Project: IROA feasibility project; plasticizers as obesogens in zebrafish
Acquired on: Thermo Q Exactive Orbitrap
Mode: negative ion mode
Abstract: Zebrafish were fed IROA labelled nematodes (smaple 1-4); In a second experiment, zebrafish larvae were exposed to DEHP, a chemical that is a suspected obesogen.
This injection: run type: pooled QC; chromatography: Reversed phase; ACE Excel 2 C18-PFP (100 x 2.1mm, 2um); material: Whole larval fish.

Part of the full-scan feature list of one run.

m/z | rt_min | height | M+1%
407.208 | 9.90 | 1.9e6 | 25
225.113 | 9.91 | 7.5e5 | 13
213.114 | 9.91 | 6.5e5 | -
369.173 | 9.91 | 1.5e6 | 21
294.055 | 9.94 | 5.7e5 | 11
141.049 | 9.95 | 5.4e6 | 8
173.118 | 9.96 | 1.2e6 | 11
301.062 | 9.97 | 7.7e5 | 16
168.103 | 9.97 | 6.4e6 | 9
205.012 | 9.98 | 7.0e5 | 10
137.024 | 9.98 | 2.2e7 | 8
93.034 | 9.98 | 7.2e5 | 7
297.037 | 9.98 | 2.7e6 | 15
163.040 | 10.01 | 1.7e6 | 9
206.046 | 10.02 | 6.8e7 | 10
280.120 | 10.02 | 4.1e7 | 16
561.247 | 10.02 | 8.2e6 | 31
583.229 | 10.02 | 4.6e6 | 33
119.050 | 10.02 | 1.4e6 | 9
348.107 | 10.03 | 2.5e6 | 16
240.979 | 10.03 | 4.5e6 | 9
229.053 | 10.05 | 4.4e6 | 12
280.622 | 10.06 | 7.2e5 | -
331.139 | 10.09 | 7.3e5 | 16
259.119 | 10.11 | 6.2e5 | 13
235.097 | 10.15 | 1.2e6 | 14
191.107 | 10.15 | 1.2e6 | 13
259.155 | 10.21 | 1.8e7 | 14
327.143 | 10.21 | 1.3e6 | 16
259.155 | 10.29 | 1.7e6 | 15
196.025 | 10.30 | 1.3e6 | 9
259.155 | 10.35 | 1.4e6 | 14
528.265 | 10.35 | 6.2e5 | 31
187.134 | 10.36 | 6.1e5 | 11
331.176 | 10.38 | 8.9e5 | 17
345.154 | 10.39 | 1.6e6 | 19
498.292 | 10.43 | 6.2e5 | 29
359.208 | 10.45 | 6.3e5 | 20
215.128 | 10.45 | 4.9e7 | 12
237.111 | 10.45 | 3.5e6 | 13
